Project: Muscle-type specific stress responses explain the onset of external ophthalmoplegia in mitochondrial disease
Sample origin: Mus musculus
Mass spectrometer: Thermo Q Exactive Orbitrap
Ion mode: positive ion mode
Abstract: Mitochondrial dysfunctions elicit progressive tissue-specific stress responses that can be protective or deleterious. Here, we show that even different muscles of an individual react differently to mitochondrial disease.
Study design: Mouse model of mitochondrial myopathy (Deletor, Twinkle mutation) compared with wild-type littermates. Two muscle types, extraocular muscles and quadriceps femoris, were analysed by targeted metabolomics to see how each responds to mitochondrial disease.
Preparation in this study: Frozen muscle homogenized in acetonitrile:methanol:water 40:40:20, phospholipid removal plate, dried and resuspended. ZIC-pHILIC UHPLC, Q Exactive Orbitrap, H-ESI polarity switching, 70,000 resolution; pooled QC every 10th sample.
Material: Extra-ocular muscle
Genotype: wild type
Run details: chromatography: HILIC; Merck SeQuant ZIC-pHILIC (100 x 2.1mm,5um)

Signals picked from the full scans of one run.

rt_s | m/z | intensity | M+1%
638 | 127.021 | 4.8e6 | -
639 | 261.144 | 9.4e6 | 11
639 | 664.115 | 3.5e6 | 23
639 | 502.068 | 3.2e6 | -
639 | 127.019 | 2.4e6 | -
640 | 132.077 | 2.7e9 | -
640 | 133.074 | 4.1e7 | -
640 | 389.179 | 4.4e6 | -
640 | 126.018 | 4.0e6 | -
640 | 332.562 | 3.1e6 | 43
643 | 132.071 | 2.9e7 | -
643 | 132.070 | 1.7e7 | -
643 | 507.120 | 9.6e6 | 15
643 | 215.069 | 9.0e6 | -
643 | 465.099 | 4.0e6 | -
643 | 632.135 | 3.4e6 | -
645 | 90.055 | 6.2e7 | -
645 | 308.091 | 2.5e7 | 9
646 | 257.091 | 4.1e6 | -
647 | 513.176 | 6.5e6 | 19
647 | 644.244 | 3.1e6 | -
648 | 132.077 | 6.5e9 | 3
648 | 133.080 | 2.9e8 | 1
648 | 133.074 | 7.0e7 | -
649 | 90.055 | 1.3e8 | 3
649 | 114.066 | 7.1e6 | -
649 | 83.060 | 3.6e6 | -
649 | 87.079 | 3.6e6 | -
649 | 650.299 | 3.5e6 | -
649 | 439.160 | 2.7e6 | -
649 | 388.160 | 2.4e6 | -
650 | 132.081 | 4.1e7 | -
650 | 132.118 | 7.9e6 | -
650 | 132.093 | 6.5e6 | -
650 | 72.055 | 4.7e6 | -
651 | 263.146 | 2.0e8 | 8
651 | 525.285 | 1.6e7 | 17
651 | 519.230 | 1.4e7 | -
651 | 132.037 | 8.2e6 | -
651 | 264.143 | 4.1e6 | -
651 | 134.077 | 2.7e6 | -
653 | 132.083 | 1.6e7 | -
653 | 230.096 | 6.5e6 | -
653 | 394.215 | 2.6e6 | -
653 | 361.165 | 2.3e6 | -
654 | 249.156 | 4.7e6 | -
654 | 131.915 | 3.6e6 | -
654 | 278.146 | 2.4e6 | -
656 | 132.073 | 4.6e7 | -
656 | 132.067 | 6.3e6 | -
657 | 110.027 | 3.9e6 | -
658 | 147.076 | 1.2e8 | 6
660 | 130.050 | 7.0e7 | 7
660 | 133.061 | 5.8e6 | -
661 | 148.060 | 1.1e8 | -
661 | 84.044 | 6.3e6 | -
663 | 59.061 | 3.2e6 | -
663 | 102.055 | 3.1e6 | -
663 | 202.180 | 3.1e6 | -
664 | 149.064 | 5.6e6 | -
667 | 118.086 | 2.1e7 | -
668 | 176.055 | 9.1e6 | 9
668 | 132.116 | 5.4e6 | -
668 | 59.061 | 3.3e6 | -
669 | 184.073 | 7.3e7 | 6
669 | 146.092 | 1.4e7 | 6
669 | 158.045 | 2.7e6 | -
670 | 104.071 | 2.1e7 | -
671 | 162.076 | 3.1e6 | -
672 | 86.060 | 9.5e6 | -
672 | 87.044 | 9.4e6 | -
672 | 271.104 | 2.8e6 | 14
672 | 170.092 | 2.5e6 | -
673 | 133.080 | 8.6e7 | -
673 | 227.114 | 6.5e7 | 10
673 | 216.063 | 1.6e7 | 6
673 | 210.087 | 5.1e6 | 10
675 | 104.071 | 1.2e8 | -
675 | 258.110 | 3.1e6 | -
676 | 60.081 | 7.4e6 | -
676 | 560.079 | 3.0e6 | 20
677 | 134.045 | 2.4e7 | 5
677 | 87.044 | 1.9e7 | 5
678 | 86.060 | 2.5e7 | 3
679 | 104.071 | 1.7e8 | 0
679 | 118.086 | 2.5e7 | -
679 | 74.096 | 9.1e6 | -
679 | 105.074 | 7.1e6 | 9
679 | 98.984 | 3.8e6 | -
679 | 83.060 | 3.6e6 | -
679 | 59.061 | 3.5e6 | -
679 | 88.039 | 3.0e6 | -
679 | 306.058 | 2.7e6 | -
679 | 106.086 | 2.5e6 | -
680 | 106.050 | 1.5e7 | 3
682 | 173.021 | 3.3e7 | 3
682 | 489.114 | 1.6e7 | 15
684 | 159.076 | 9.1e6 | -
684 | 156.077 | 6.6e6 | -
684 | 158.154 | 2.9e6 | -
685 | 224.128 | 3.4e6 | -
686 | 76.039 | 1.6e7 | 2
686 | 88.112 | 3.3e6 | -
687 | 59.061 | 2.7e6 | -
689 | 218.114 | 2.5e6 | 11
690 | 159.076 | 2.8e7 | 8
690 | 158.154 | 1.0e7 | -
691 | 156.077 | 1.1e7 | -
692 | 176.103 | 9.4e7 | 6
692 | 212.095 | 2.9e7 | 8
692 | 106.086 | 1.3e7 | 5
692 | 137.046 | 3.2e6 | -
693 | 59.061 | 2.6e6 | -
694 | 118.061 | 7.8e6 | -
696 | 74.096 | 8.2e6 | -
696 | 88.112 | 5.0e6 | -
696 | 102.128 | 4.0e6 | -
696 | 168.044 | 2.5e6 | -
698 | 360.150 | 1.6e7 | 13
699 | 137.046 | 3.4e7 | -
699 | 118.061 | 1.3e7 | 3
699 | 241.129 | 4.2e6 | 13
703 | 349.054 | 1.1e8 | 11
703 | 137.046 | 4.1e7 | 6
704 | 158.154 | 6.3e7 | -
704 | 697.101 | 7.3e6 | 24
706 | 132.077 | 5.3e7 | 4
706 | 106.086 | 3.4e6 | -
707 | 231.026 | 2.4e6 | 7
712 | 158.154 | 8.3e7 | 10
712 | 156.077 | 1.8e7 | 7
712 | 83.060 | 2.5e6 | -
713 | 146.118 | 9.0e6 | 9
713 | 142.026 | 7.4e6 | 3
714 | 74.096 | 9.7e6 | 4
717 | 74.096 | 6.5e6 | 6
717 | 335.074 | 3.2e6 | 11
731 | 522.203 | 1.0e7 | 19
731 | 261.037 | 5.2e6 | 8
731 | 243.026 | 3.5e6 | -
733 | 74.097 | 7.6e6 | -
735 | 427.095 | 2.4e6 | 14
740 | 156.077 | 8.9e6 | -
747 | 156.077 | 9.7e6 | -
747 | 364.065 | 5.3e6 | 11
747 | 132.077 | 2.4e6 | -
748 | 277.103 | 5.5e6 | 11
748 | 148.060 | 4.4e6 | -
753 | 305.098 | 3.5e7 | 12
753 | 158.154 | 6.7e6 | -
753 | 148.060 | 6.2e6 | 5
753 | 278.063 | 6.1e6 | 6
753 | 327.080 | 4.0e6 | 13
753 | 243.026 | 3.2e6 | 6
753 | 225.016 | 2.8e6 | 7
754 | 350.156 | 1.2e7 | 14
754 | 261.037 | 5.9e6 | 6
758 | 156.077 | 8.3e6 | -
760 | 613.159 | 4.7e6 | 26
761 | 74.096 | 9.5e6 | -
764 | 132.077 | 4.4e6 | -
766 | 74.096 | 8.8e6 | -
785 | 74.096 | 9.8e6 | -
791 | 74.096 | 9.2e6 | -
802 | 74.096 | 9.3e6 | -
804 | 74.096 | 1.0e7 | -
816 | 74.096 | 9.8e6 | -
816 | 156.077 | 2.9e6 | -
816 | 114.066 | 2.5e6 | -
829 | 74.096 | 9.3e6 | -
838 | 74.096 | 9.5e6 | -
844 | 118.086 | 1.3e7 | -
847 | 126.103 | 2.7e6 | 12
850 | 118.086 | 2.0e7 | -
850 | 74.096 | 1.4e7 | -
850 | 114.066 | 4.0e6 | -
850 | 104.071 | 2.5e6 | -
860 | 74.096 | 1.1e7 | 0
865 | 118.086 | 1.6e7 | -
865 | 74.096 | 1.3e7 | -
865 | 203.150 | 7.3e6 | 9
872 | 74.096 | 1.0e7 | -
876 | 74.096 | 9.8e6 | -
881 | 74.096 | 1.2e7 | -
890 | 104.107 | 4.4e6 | -
891 | 74.096 | 1.1e7 | -
891 | 114.066 | 2.7e6 | -
893 | 62.060 | 4.9e6 | -
897 | 74.096 | 1.2e7 | -
897 | 133.097 | 3.5e6 | 6
901 | 104.107 | 4.1e7 | -
902 | 62.060 | 8.7e6 | 3
904 | 62.060 | 9.3e6 | -
907 | 118.086 | 1.4e7 | -
911 | 118.086 | 1.6e7 | -
911 | 114.066 | 3.6e6 | -
913 | 74.096 | 1.8e7 | -
913 | 62.060 | 8.2e6 | -
916 | 104.107 | 2.3e8 | 0
917 | 62.060 | 3.8e6 | -
918 | 74.096 | 1.9e7 | -
922 | 105.110 | 1.2e7 | 2
923 | 104.107 | 2.2e8 | 0
927 | 74.096 | 1.9e7 | 0
930 | 74.096 | 2.0e7 | -
938 | 74.096 | 1.5e7 | -
943 | 104.107 | 2.6e7 | -
948 | 118.086 | 1.5e7 | -
948 | 114.066 | 3.0e6 | -
961 | 104.107 | 1.2e7 | -
961 | 114.066 | 2.7e6 | -
963 | 147.113 | 1.9e7 | 7
963 | 130.086 | 5.1e6 | -
965 | 74.096 | 1.2e7 | -
966 | 191.103 | 2.4e6 | 7
969 | 147.113 | 2.6e7 | 0
969 | 246.181 | 9.2e6 | 12
969 | 130.086 | 7.6e6 | 7
971 | 74.096 | 1.0e7 | -
979 | 118.086 | 1.6e7 | -
979 | 74.096 | 1.3e7 | -
979 | 112.087 | 9.3e6 | -
979 | 114.066 | 3.0e6 | -
984 | 104.107 | 3.1e6 | -
993 | 112.087 | 1.4e7 | 5
1003 | 74.096 | 1.3e7 | -
1006 | 112.087 | 1.7e7 | -
1006 | 118.086 | 1.5e7 | -
1011 | 175.119 | 5.5e7 | 7
1021 | 112.087 | 1.9e7 | 6
1021 | 118.086 | 1.6e7 | -
1021 | 74.096 | 1.2e7 | -
1021 | 114.066 | 2.6e6 | -
1036 | 74.096 | 9.4e6 | -
1044 | 74.096 | 1.1e7 | -
1049 | 112.087 | 1.0e7 | -
1054 | 74.096 | 1.0e7 | -
1058 | 118.086 | 1.3e7 | -
1070 | 74.096 | 9.2e6 | -
1074 | 74.096 | 1.1e7 | -
1079 | 74.096 | 1.1e7 | -
1079 | 112.087 | 7.0e6 | -
1080 | 118.086 | 1.4e7 | -
1081 | 74.097 | 9.6e6 | -
1088 | 118.086 | 1.3e7 | -
1089 | 74.096 | 1.0e7 | 0
1100 | 118.086 | 1.3e7 | -
1100 | 74.096 | 9.9e6 | -
1105 | 74.096 | 1.0e7 | -
1123 | 74.096 | 9.8e6 | -
1125 | 74.096 | 1.0e7 | -
1132 | 74.096 | 9.1e6 | -
1143 | 74.096 | 1.0e7 | -
1151 | 118.086 | 1.7e7 | 5
1151 | 74.096 | 1.3e7 | -
1151 | 114.066 | 2.4e6 | -
1157 | 74.097 | 9.4e6 | -
1161 | 118.086 | 1.3e7 | -
1162 | 74.096 | 1.1e7 | -
1174 | 74.096 | 9.0e6 | 0
1181 | 74.096 | 9.9e6 | -
1182 | 118.086 | 1.2e7 | -
1184 | 74.096 | 9.6e6 | -
1188 | 74.097 | 9.2e6 | -
1195 | 74.096 | 9.6e6 | -
1205 | 74.096 | 9.7e6 | -
1220 | 118.086 | 1.2e7 | -
1222 | 74.096 | 9.7e6 | -
1231 | 118.086 | 1.2e7 | -
1237 | 118.086 | 1.2e7 | -
1237 | 74.096 | 1.0e7 | -
1262 | 74.096 | 1.1e7 | -
1269 | 327.008 | 2.5e6 | 9
1273 | 74.096 | 7.7e6 | -
1279 | 118.086 | 5.1e6 | -
1296 | 118.086 | 4.3e6 | -
1296 | 83.060 | 2.3e6 | -
1299 | 74.096 | 5.5e6 | -
1320 | 83.060 | 2.5e6 | -
1321 | 118.086 | 3.6e6 | -
1331 | 74.096 | 4.3e6 | -
1337 | 74.096 | 4.9e6 | -
1337 | 118.086 | 3.4e6 | -
1355 | 74.096 | 4.5e6 | -
1355 | 83.060 | 3.1e6 | -
1358 | 83.060 | 2.7e6 | -
1376 | 118.086 | 2.7e6 | -
1385 | 83.060 | 2.7e6 | -
1396 | 118.086 | 2.9e6 | -
1409 | 74.097 | 4.0e6 | -
1420 | 74.096 | 3.7e6 | -
1420 | 83.060 | 2.6e6 | -
1424 | 118.086 | 3.1e6 | -
1434 | 74.096 | 3.4e6 | -
1435 | 118.086 | 2.8e6 | -
